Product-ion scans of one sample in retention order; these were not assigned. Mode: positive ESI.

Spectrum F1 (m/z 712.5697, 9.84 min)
117.065: 4, 125.020: 4, 135.118: 5, 149.058: 27, 150.030: 4, 150.060: 5, 165.052: 12, 177.049: 4, 178.062: 6, 193.055: 3, 195.060: 10, 196.065: 4, 211.056: 6, 221.043: 16, 239.054: 100, 240.057: 13, 241.085: 5, 253.111: 4, 257.069: 10, 261.266: 4, 282.269: 4, 288.169: 5, 295.122: 7, 296.124: 4, 313.131: 6, 349.300: 4, 496.265: 4, 710.497: 4

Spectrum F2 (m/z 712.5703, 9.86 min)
149.059: 28, 165.050: 4, 177.054: 13, 178.054: 4, 193.048: 8, 195.064: 8, 221.043: 22, 239.054: 100, 240.057: 10, 241.065: 4, 253.106: 4, 257.066: 9, 295.116: 9, 313.131: 12

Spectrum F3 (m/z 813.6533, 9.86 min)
210.077: 9, 238.071: 17, 266.137: 11, 279.083: 9, 284.144: 11, 294.134: 50, 312.146: 22, 336.144: 16, 350.197: 47, 351.193: 15, 368.203: 27, 396.272: 17, 397.280: 8, 424.269: 100, 425.271: 21, 442.276: 22, 443.284: 8, 452.334: 14, 480.333: 74, 481.329: 18, 508.400: 10, 526.406: 7, 554.405: 86, 555.407: 33, 610.463: 18, 611.471: 8, 684.540: 9, 768.609: 8

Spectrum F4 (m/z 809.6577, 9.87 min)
169.048: 10, 192.074: 11, 244.133: 22, 246.148: 54, 266.136: 14, 290.136: 33, 291.141: 10, 294.131: 24, 309.149: 9, 312.152: 19, 316.117: 19, 318.131: 14, 334.121: 12, 336.144: 100, 337.150: 21, 338.150: 11, 340.210: 16, 350.192: 45, 368.204: 33, 392.205: 14, 396.275: 16, 410.213: 14, 424.267: 73, 442.277: 29, 452.332: 19, 480.330: 67, 554.403: 55, 610.473: 14

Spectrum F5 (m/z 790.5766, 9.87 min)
101.099: 5, 109.063: 5, 125.132: 5, 173.130: 5, 197.006: 4, 231.096: 4, 278.137: 4, 313.271: 8, 315.195: 7, 348.174: 15, 369.235: 5, 376.175: 13, 377.187: 6, 394.196: 8, 434.219: 7, 548.391: 6, 563.326: 4, 567.351: 6, 618.428: 5, 619.437: 7, 620.437: 4, 675.485: 5, 678.445: 10, 679.454: 4, 786.598: 14, 787.588: 28, 788.584: 12, 790.578: 100

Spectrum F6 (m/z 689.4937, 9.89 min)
133.099: 3, 137.063: 2, 151.138: 2, 165.133: 2, 231.226: 3, 241.070: 3, 251.120: 2, 261.082: 2, 269.129: 2, 290.139: 3, 308.154: 4, 353.120: 6, 377.283: 3, 395.396: 2, 397.341: 2, 401.252: 3, 421.259: 3, 465.241: 16, 466.264: 3, 467.265: 3, 533.369: 2, 577.367: 35, 578.372: 12, 579.385: 9, 580.388: 2, 633.424: 2, 635.443: 2, 689.492: 100

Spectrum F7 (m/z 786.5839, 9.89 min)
107.048: 2, 115.113: 2, 161.061: 2, 184.079: 2, 184.888: 2, 195.005: 3, 197.082: 2, 205.142: 2, 205.192: 2, 219.162: 2, 225.076: 2, 242.108: 3, 279.084: 2, 281.097: 3, 326.165: 2, 335.253: 2, 360.151: 2, 505.269: 2, 542.304: 2, 560.319: 3, 562.323: 6, 672.440: 4, 674.461: 11, 675.466: 3, 680.541: 5, 783.655: 2, 784.569: 15, 786.586: 100

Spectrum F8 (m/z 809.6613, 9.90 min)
169.053: 11, 244.133: 32, 245.137: 5, 246.149: 41, 247.150: 9, 262.146: 5, 274.145: 5, 279.090: 7, 290.141: 58, 291.143: 8, 294.134: 13, 308.151: 18, 312.148: 5, 316.124: 22, 318.132: 20, 319.124: 8, 334.129: 16, 335.128: 5, 336.145: 100, 337.147: 20, 354.153: 8, 355.160: 6, 392.208: 29, 410.219: 9, 424.274: 12, 554.408: 5, 807.655: 5, 809.665: 10

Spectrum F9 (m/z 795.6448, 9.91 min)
137.132: 7, 198.969: 7, 215.104: 6, 230.119: 10, 232.132: 9, 250.102: 7, 250.155: 11, 276.122: 18, 278.139: 82, 279.145: 22, 281.106: 10, 304.116: 16, 313.096: 11, 313.270: 8, 322.129: 100, 323.131: 10, 324.132: 8, 340.134: 21, 378.188: 7, 396.198: 19, 507.287: 6, 508.324: 9, 577.515: 7, 791.566: 7, 792.565: 10, 793.523: 13, 793.572: 11, 795.648: 9

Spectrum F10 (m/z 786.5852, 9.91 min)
115.107: 2, 142.065: 2, 184.073: 4, 197.078: 3, 210.126: 2, 224.093: 4, 241.072: 2, 247.153: 2, 281.101: 2, 281.147: 2, 315.150: 2, 323.228: 2, 348.186: 3, 506.315: 2, 562.339: 3, 563.342: 3, 563.372: 3, 573.484: 2, 672.447: 4, 673.448: 3, 674.454: 20, 675.469: 8, 676.453: 2, 678.446: 2, 680.536: 5, 681.543: 2, 784.569: 15, 786.583: 100

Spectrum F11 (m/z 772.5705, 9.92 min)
100.077: 7, 155.073: 8, 194.134: 8, 195.004: 100, 196.009: 17, 205.142: 6, 207.138: 9, 223.163: 8, 235.098: 7, 309.168: 7, 321.204: 6, 322.217: 8, 330.133: 6, 335.218: 57, 336.225: 38, 337.235: 6, 350.234: 7, 379.274: 11, 382.365: 6, 391.283: 44, 392.281: 10, 393.250: 6, 462.316: 6, 519.365: 7, 525.245: 7, 575.424: 17, 690.544: 6, 772.569: 49

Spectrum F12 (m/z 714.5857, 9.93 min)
151.077: 8, 169.049: 28, 169.084: 6, 179.035: 5, 195.064: 19, 197.081: 21, 198.083: 4, 213.076: 5, 221.043: 32, 222.048: 8, 223.061: 24, 224.060: 3, 239.054: 18, 241.071: 100, 242.075: 13, 243.074: 4, 259.084: 5, 295.116: 5, 297.134: 10, 298.134: 4, 313.129: 5, 315.142: 5

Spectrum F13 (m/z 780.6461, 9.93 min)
173.154: 3, 233.126: 7, 246.146: 3, 251.140: 5, 279.133: 19, 280.134: 4, 290.137: 6, 297.144: 6, 308.147: 4, 336.145: 16, 363.262: 8, 381.276: 7, 391.258: 100, 392.262: 29, 393.260: 4, 409.268: 39, 410.273: 9, 493.402: 6, 521.392: 77, 522.397: 30, 539.403: 5, 577.460: 6, 605.449: 4, 623.463: 8, 651.525: 13, 652.535: 11, 735.588: 30, 736.583: 17

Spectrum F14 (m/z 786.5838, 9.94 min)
173.152: 2, 184.076: 7, 195.006: 3, 198.974: 2, 241.076: 3, 279.124: 2, 281.103: 3, 313.196: 2, 347.292: 2, 369.228: 2, 391.262: 2, 392.259: 2, 393.267: 3, 422.262: 2, 429.280: 2, 488.262: 2, 522.996: 2, 560.317: 3, 562.340: 2, 563.342: 2, 672.444: 5, 674.460: 12, 675.440: 4, 681.543: 3, 730.521: 2, 737.597: 2, 784.564: 13, 786.587: 100

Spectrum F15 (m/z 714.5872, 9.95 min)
109.106: 6, 149.059: 7, 151.076: 9, 169.050: 22, 169.086: 6, 170.053: 6, 179.033: 10, 179.067: 4, 180.037: 5, 195.063: 22, 197.080: 21, 198.083: 7, 211.061: 5, 213.074: 7, 221.044: 71, 222.047: 14, 223.061: 30, 239.055: 37, 240.061: 4, 241.071: 100, 242.069: 7, 257.065: 4, 259.082: 9, 295.121: 7, 297.132: 11, 313.131: 12, 315.144: 6, 425.254: 5

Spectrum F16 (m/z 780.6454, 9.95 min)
233.131: 6, 244.133: 4, 251.138: 7, 279.134: 21, 290.138: 6, 297.144: 6, 336.146: 3, 363.267: 3, 391.258: 100, 392.263: 21, 409.270: 34, 410.272: 8, 493.400: 6, 521.394: 46, 522.402: 20, 523.401: 5, 539.401: 6, 577.454: 4, 605.463: 4, 623.464: 5, 651.533: 11, 652.528: 3, 735.586: 18, 736.586: 7

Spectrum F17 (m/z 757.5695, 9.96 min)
115.110: 3, 142.948: 4, 148.980: 3, 165.090: 3, 169.052: 3, 169.099: 3, 184.074: 22, 231.177: 3, 238.117: 3, 283.185: 3, 311.160: 3, 319.193: 3, 376.242: 3, 414.237: 4, 419.239: 4, 421.242: 4, 431.243: 9, 432.230: 9, 489.327: 3, 502.317: 3, 515.382: 10, 516.386: 4, 517.384: 6, 561.365: 4, 645.443: 13, 646.448: 10, 691.513: 13, 757.568: 100

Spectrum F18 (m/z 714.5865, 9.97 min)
149.059: 5, 150.066: 4, 151.073: 14, 169.048: 33, 169.088: 8, 177.051: 12, 179.038: 9, 179.068: 10, 193.046: 4, 195.066: 23, 197.081: 21, 213.082: 4, 221.045: 62, 222.049: 6, 223.059: 21, 224.058: 4, 239.055: 72, 240.055: 11, 241.070: 100, 242.074: 9, 243.074: 4, 257.067: 9, 259.085: 11, 295.117: 20, 297.134: 17, 313.129: 8, 315.143: 5, 437.209: 7

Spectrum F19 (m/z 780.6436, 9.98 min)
169.049: 7, 173.153: 11, 184.072: 13, 187.147: 7, 218.151: 6, 231.199: 6, 233.128: 7, 244.129: 21, 246.144: 23, 251.139: 8, 279.135: 17, 290.139: 15, 291.135: 6, 313.216: 6, 316.112: 11, 336.142: 31, 391.257: 100, 392.264: 16, 409.270: 60, 410.270: 10, 493.398: 9, 521.392: 31, 522.401: 17, 539.394: 6, 651.533: 6, 735.587: 21, 736.594: 14, 737.589: 6

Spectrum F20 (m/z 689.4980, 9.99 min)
121.100: 3, 169.050: 3, 175.150: 3, 195.061: 3, 196.071: 3, 217.068: 2, 223.058: 4, 241.074: 6, 242.075: 3, 246.160: 2, 335.113: 2, 353.115: 3, 403.245: 3, 421.237: 2, 447.240: 3, 448.235: 2, 465.245: 16, 466.250: 6, 577.371: 44, 577.497: 2, 578.371: 12, 579.383: 19, 580.391: 5, 591.394: 2, 595.466: 3, 633.432: 3, 647.429: 2, 689.496: 100

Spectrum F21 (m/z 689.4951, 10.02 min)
98.983: 7, 133.106: 7, 135.113: 5, 165.161: 4, 179.138: 4, 193.119: 6, 203.178: 5, 221.108: 4, 237.148: 5, 239.053: 6, 239.089: 4, 287.188: 4, 335.110: 5, 461.302: 4, 465.249: 19, 466.251: 13, 467.263: 4, 522.376: 6, 535.291: 5, 545.403: 5, 573.488: 9, 575.497: 5, 577.374: 39, 578.399: 7, 579.380: 12, 673.497: 5, 673.559: 9, 689.498: 100

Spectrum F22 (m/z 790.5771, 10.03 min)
109.102: 6, 137.137: 6, 149.131: 8, 155.108: 6, 159.124: 6, 162.078: 6, 163.106: 6, 195.001: 6, 198.975: 25, 261.232: 6, 281.112: 6, 286.187: 6, 297.124: 5, 347.188: 6, 409.221: 5, 511.340: 5, 548.398: 10, 566.351: 7, 573.478: 21, 575.495: 9, 577.537: 5, 636.483: 5, 678.475: 11, 679.467: 12, 728.644: 6, 787.582: 7, 790.576: 100

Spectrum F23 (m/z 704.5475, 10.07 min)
176.112: 7, 188.108: 7, 190.123: 42, 191.126: 8, 245.117: 35, 276.165: 13, 281.136: 6, 286.144: 86, 287.144: 8, 304.156: 62, 305.158: 23, 308.152: 6, 322.167: 100, 323.172: 15, 324.165: 7, 332.161: 6, 350.159: 43, 434.292: 53, 435.287: 13, 436.288: 8, 462.282: 19, 463.285: 11, 546.415: 11, 547.417: 10, 551.333: 6, 593.415: 6, 701.637: 10, 704.539: 26

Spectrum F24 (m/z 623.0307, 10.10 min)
103.008: 7, 227.996: 7, 243.939: 6, 247.932: 6, 287.952: 6, 291.935: 5, 329.958: 9, 331.951: 10, 333.950: 11, 351.946: 6, 373.965: 9, 393.969: 37, 411.988: 8, 413.974: 21, 415.972: 10, 419.338: 6, 455.987: 33, 475.999: 19, 477.989: 49, 478.980: 10, 493.996: 5, 540.006: 98, 541.012: 9, 558.020: 15, 559.015: 8, 602.020: 5, 621.507: 6, 623.033: 100

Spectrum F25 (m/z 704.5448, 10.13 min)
188.106: 8, 190.122: 33, 217.123: 8, 226.126: 8, 245.117: 27, 246.120: 6, 263.128: 11, 276.159: 12, 281.139: 6, 286.143: 79, 287.147: 13, 304.154: 67, 305.157: 14, 322.165: 100, 323.167: 20, 350.160: 82, 351.164: 17, 368.169: 5, 388.284: 5, 434.290: 56, 435.293: 13, 462.285: 48, 463.289: 12, 480.300: 7, 546.412: 6, 574.411: 6, 592.422: 10, 704.539: 22

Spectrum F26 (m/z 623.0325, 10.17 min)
167.998: 6, 269.938: 7, 281.107: 7, 287.948: 9, 289.942: 12, 290.010: 9, 308.949: 6, 329.952: 12, 331.954: 20, 351.966: 22, 353.965: 7, 354.940: 8, 373.959: 8, 393.976: 13, 413.972: 13, 416.980: 10, 455.989: 15, 457.981: 18, 475.997: 17, 477.988: 58, 478.987: 8, 540.009: 94, 541.026: 10, 558.015: 38, 619.484: 6, 620.493: 10, 621.424: 7, 623.032: 100

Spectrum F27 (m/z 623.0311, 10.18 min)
145.998: 7, 181.086: 5, 204.974: 6, 246.921: 7, 249.005: 5, 266.921: 5, 287.941: 5, 290.931: 6, 291.931: 5, 331.942: 4, 351.958: 9, 371.972: 8, 391.971: 5, 393.975: 22, 413.981: 23, 414.979: 6, 415.964: 5, 435.979: 8, 455.986: 29, 475.997: 8, 477.990: 24, 540.007: 79, 558.013: 25, 602.012: 8, 619.448: 5, 619.492: 6, 621.491: 9, 623.032: 100

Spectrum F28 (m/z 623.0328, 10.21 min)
120.006: 7, 125.005: 8, 287.945: 11, 289.949: 11, 309.962: 7, 329.953: 9, 331.955: 12, 333.954: 16, 334.938: 6, 340.355: 7, 393.966: 16, 395.963: 9, 411.973: 6, 413.977: 10, 415.975: 30, 416.956: 8, 455.991: 17, 456.982: 7, 457.992: 9, 475.995: 25, 477.984: 54, 540.006: 91, 541.007: 17, 558.011: 35, 619.485: 7, 620.495: 12, 621.413: 7, 623.032: 100

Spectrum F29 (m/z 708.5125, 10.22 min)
439.206: 17, 440.209: 7, 495.263: 100, 496.269: 30, 497.269: 9, 551.330: 71, 552.332: 33, 553.333: 5, 607.389: 71, 608.396: 23, 609.394: 7, 663.453: 42, 664.463: 10, 665.469: 4, 706.598: 5

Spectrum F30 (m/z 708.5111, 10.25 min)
439.203: 19, 440.208: 4, 495.266: 97, 496.270: 30, 497.271: 5, 551.328: 100, 552.333: 35, 553.335: 7, 607.391: 83, 608.395: 33, 609.398: 7, 663.453: 50, 664.457: 24, 665.461: 6

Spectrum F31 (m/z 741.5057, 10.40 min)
109.068: 4, 152.067: 4, 195.000: 21, 225.115: 5, 251.087: 5, 251.158: 4, 254.156: 4, 296.184: 6, 299.141: 4, 323.249: 5, 352.258: 6, 408.316: 5, 426.328: 6, 485.272: 4, 551.505: 10, 597.476: 4, 599.492: 6, 741.503: 100

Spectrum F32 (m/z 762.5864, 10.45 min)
147.116: 7, 184.075: 15, 195.000: 5, 216.137: 9, 234.146: 5, 330.259: 4, 331.268: 4, 336.222: 11, 344.179: 4, 346.276: 4, 352.148: 4, 364.223: 4, 380.204: 5, 382.221: 8, 383.226: 4, 448.341: 18, 449.342: 4, 494.344: 26, 495.353: 6, 496.350: 5, 505.406: 4, 538.329: 12, 604.453: 11, 606.473: 42, 607.477: 16, 650.463: 20, 651.479: 5, 762.586: 100

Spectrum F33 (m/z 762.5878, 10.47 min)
124.124: 6, 170.079: 8, 195.004: 14, 211.131: 11, 262.140: 6, 280.158: 8, 288.127: 10, 290.212: 6, 306.134: 11, 334.204: 8, 336.217: 23, 380.207: 15, 382.224: 13, 392.271: 6, 408.201: 6, 418.244: 8, 448.343: 27, 492.333: 19, 494.346: 33, 495.347: 11, 520.336: 10, 604.451: 7, 606.482: 38, 607.478: 6, 608.466: 6, 650.462: 30, 651.473: 15, 762.588: 100

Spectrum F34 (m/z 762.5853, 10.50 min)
101.075: 10, 102.129: 11, 184.071: 27, 195.003: 10, 234.159: 11, 278.139: 12, 288.122: 11, 324.136: 15, 335.196: 10, 336.216: 38, 380.199: 16, 382.219: 12, 392.286: 11, 408.204: 9, 447.328: 10, 448.337: 27, 492.332: 29, 494.344: 23, 495.353: 13, 504.420: 14, 538.340: 14, 548.396: 9, 573.486: 20, 604.449: 14, 606.474: 30, 607.477: 21, 650.463: 35, 762.595: 100

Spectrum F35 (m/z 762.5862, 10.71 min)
152.069: 5, 184.071: 5, 216.147: 4, 240.159: 9, 260.132: 4, 288.124: 7, 293.191: 4, 306.134: 18, 316.118: 4, 320.197: 5, 344.184: 4, 362.194: 15, 380.205: 9, 400.245: 5, 408.200: 10, 418.257: 8, 426.211: 7, 436.263: 4, 492.333: 10, 494.353: 12, 538.336: 29, 604.455: 8, 605.458: 5, 606.460: 8, 650.464: 51, 651.469: 12, 652.473: 6, 762.590: 100

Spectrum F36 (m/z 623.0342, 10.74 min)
104.993: 7, 247.967: 6, 268.984: 7, 269.936: 7, 289.942: 11, 290.007: 6, 290.935: 7, 292.919: 7, 331.951: 10, 333.952: 7, 351.957: 9, 352.947: 10, 353.946: 6, 373.965: 8, 393.981: 17, 395.960: 7, 413.978: 14, 415.971: 9, 433.357: 6, 455.977: 9, 457.975: 7, 475.995: 6, 477.988: 26, 478.989: 6, 540.005: 70, 558.007: 15, 619.434: 8, 623.032: 100

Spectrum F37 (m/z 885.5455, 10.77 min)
173.146: 10, 190.906: 7, 335.266: 6, 361.192: 6, 547.239: 17, 549.272: 6, 561.266: 7, 593.276: 13, 594.285: 9, 603.415: 5, 606.235: 6, 607.234: 11, 608.253: 12, 609.282: 6, 613.460: 14, 613.493: 10, 825.528: 6, 856.544: 6, 883.534: 8, 885.554: 100

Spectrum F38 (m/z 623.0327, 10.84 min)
167.024: 11, 173.112: 7, 195.096: 6, 199.127: 6, 269.249: 7, 271.925: 6, 291.935: 11, 297.117: 7, 301.071: 8, 311.276: 7, 332.975: 7, 413.977: 9, 416.960: 7, 455.990: 10, 476.003: 17, 477.980: 18, 540.005: 50, 541.031: 10, 558.018: 18, 600.881: 6, 623.034: 100

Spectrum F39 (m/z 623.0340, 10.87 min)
259.973: 7, 284.256: 16, 329.969: 6, 393.967: 9, 415.970: 13, 475.984: 13, 477.988: 10, 540.009: 65, 541.008: 9, 558.028: 16, 620.350: 8, 623.036: 100

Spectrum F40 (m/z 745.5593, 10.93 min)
109.104: 8, 149.063: 4, 175.158: 4, 176.993: 3, 195.006: 23, 199.155: 5, 221.036: 4, 223.057: 4, 225.155: 3, 239.057: 5, 239.243: 3, 259.069: 4, 335.228: 4, 410.202: 3, 455.903: 3, 484.262: 4, 521.305: 21, 522.311: 8, 551.504: 4, 573.475: 10, 633.434: 30, 634.447: 9, 635.450: 6, 657.467: 4, 743.535: 3, 745.558: 100

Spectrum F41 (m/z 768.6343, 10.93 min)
139.151: 3, 146.103: 4, 149.059: 9, 155.010: 7, 167.083: 4, 177.053: 12, 188.153: 3, 195.002: 100, 196.007: 8, 198.977: 4, 221.044: 6, 222.054: 7, 223.057: 4, 233.017: 4, 239.054: 62, 241.075: 5, 257.068: 42, 258.060: 4, 258.082: 4, 293.219: 3, 551.496: 4, 574.489: 6, 574.536: 4, 575.486: 7, 595.465: 8, 639.108: 4, 707.554: 4, 768.628: 4

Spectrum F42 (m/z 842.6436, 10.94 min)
200.846: 5, 235.099: 5, 261.066: 7, 279.081: 10, 373.094: 6, 618.387: 8, 728.505: 19, 730.530: 16, 737.610: 6, 840.648: 31, 842.646: 100

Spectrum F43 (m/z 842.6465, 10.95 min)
149.061: 5, 287.199: 5, 334.211: 5, 460.189: 5, 618.388: 5, 728.519: 10, 730.521: 15, 731.523: 10, 840.645: 9, 842.646: 100

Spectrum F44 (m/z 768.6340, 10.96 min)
95.088: 8, 175.109: 5, 177.061: 5, 195.003: 100, 195.998: 4, 198.975: 5, 221.044: 20, 223.072: 6, 232.152: 4, 239.053: 17, 241.071: 12, 251.052: 5, 258.072: 5, 280.080: 5, 339.108: 8, 573.495: 5, 595.455: 4, 765.637: 6

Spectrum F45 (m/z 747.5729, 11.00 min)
133.973: 2, 169.076: 2, 195.003: 12, 226.038: 2, 239.240: 3, 242.078: 2, 269.210: 2, 335.203: 2, 505.305: 2, 522.319: 2, 523.316: 7, 524.337: 2, 590.436: 2, 633.426: 4, 634.457: 2, 635.451: 19, 636.455: 8, 637.447: 3, 745.558: 13, 747.571: 100

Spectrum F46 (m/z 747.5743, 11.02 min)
149.001: 2, 195.001: 21, 197.071: 2, 241.067: 2, 247.246: 2, 259.084: 2, 279.160: 2, 303.152: 2, 350.210: 2, 350.980: 3, 365.192: 2, 386.979: 2, 463.210: 4, 464.392: 2, 505.317: 3, 523.329: 8, 524.322: 2, 536.975: 2, 551.499: 4, 563.451: 2, 573.482: 2, 576.405: 2, 633.432: 5, 635.448: 29, 636.450: 10, 637.446: 4, 745.563: 14, 747.571: 100

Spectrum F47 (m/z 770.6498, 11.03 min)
101.071: 6, 169.049: 17, 176.990: 7, 195.004: 100, 195.067: 5, 197.084: 9, 213.075: 9, 221.046: 8, 223.062: 12, 224.067: 6, 239.059: 16, 239.099: 5, 241.070: 78, 242.073: 6, 243.077: 4, 255.061: 5, 257.066: 14, 258.066: 5, 259.078: 6, 265.232: 6, 305.942: 5, 551.499: 6, 574.505: 6, 577.521: 7, 617.488: 5, 623.381: 4, 702.558: 5, 770.639: 4

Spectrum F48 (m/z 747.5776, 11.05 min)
167.053: 6, 183.041: 7, 195.003: 29, 227.179: 6, 338.205: 6, 391.192: 6, 522.308: 6, 523.338: 6, 633.439: 27, 634.436: 13, 635.447: 16, 636.426: 8, 744.713: 5, 745.411: 6, 745.564: 70, 747.567: 100

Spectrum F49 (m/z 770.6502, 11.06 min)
169.054: 7, 176.987: 4, 179.027: 5, 179.097: 4, 193.050: 4, 195.002: 100, 197.074: 5, 198.976: 4, 203.180: 5, 216.983: 4, 217.090: 5, 221.041: 20, 231.161: 4, 239.053: 29, 240.054: 7, 241.072: 20, 257.064: 6, 258.074: 4, 278.294: 5, 313.268: 4, 323.153: 4, 481.311: 4, 490.240: 4, 573.504: 5, 575.479: 6, 577.515: 6, 599.493: 8, 615.269: 5

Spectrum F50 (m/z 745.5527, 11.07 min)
149.135: 5, 156.993: 6, 169.046: 6, 177.177: 7, 183.039: 5, 192.183: 5, 194.999: 10, 196.002: 4, 207.098: 6, 233.076: 5, 238.152: 5, 241.067: 23, 309.258: 6, 347.192: 7, 362.231: 6, 451.405: 5, 459.190: 9, 521.306: 20, 522.304: 9, 523.310: 6, 524.327: 7, 633.428: 27, 634.422: 17, 635.442: 33, 636.450: 6, 743.478: 7, 743.552: 7, 745.555: 100

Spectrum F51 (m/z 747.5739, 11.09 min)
145.099: 2, 195.004: 12, 231.215: 3, 235.130: 3, 239.233: 2, 299.053: 2, 411.201: 2, 435.300: 2, 453.081: 2, 489.256: 2, 523.325: 5, 551.508: 3, 633.429: 9, 634.466: 2, 635.454: 19, 636.451: 11, 637.449: 4, 723.077: 2, 744.526: 2, 745.378: 2, 745.421: 3, 745.559: 31, 747.571: 100

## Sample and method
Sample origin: Atta texana
Instrument: maXis
Study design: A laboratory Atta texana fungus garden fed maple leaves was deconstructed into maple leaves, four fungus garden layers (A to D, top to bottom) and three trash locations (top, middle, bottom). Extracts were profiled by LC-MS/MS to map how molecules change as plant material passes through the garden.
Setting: fungus garden layer A
Extract: dichloromethane-methanol (2:1)
Method: C18 reversed phase LC, maXis Q-TOF, ESI positive
Material: fungus garden
Dataset: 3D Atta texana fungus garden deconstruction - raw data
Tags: Atta texana, Fungus-growing Atta texana
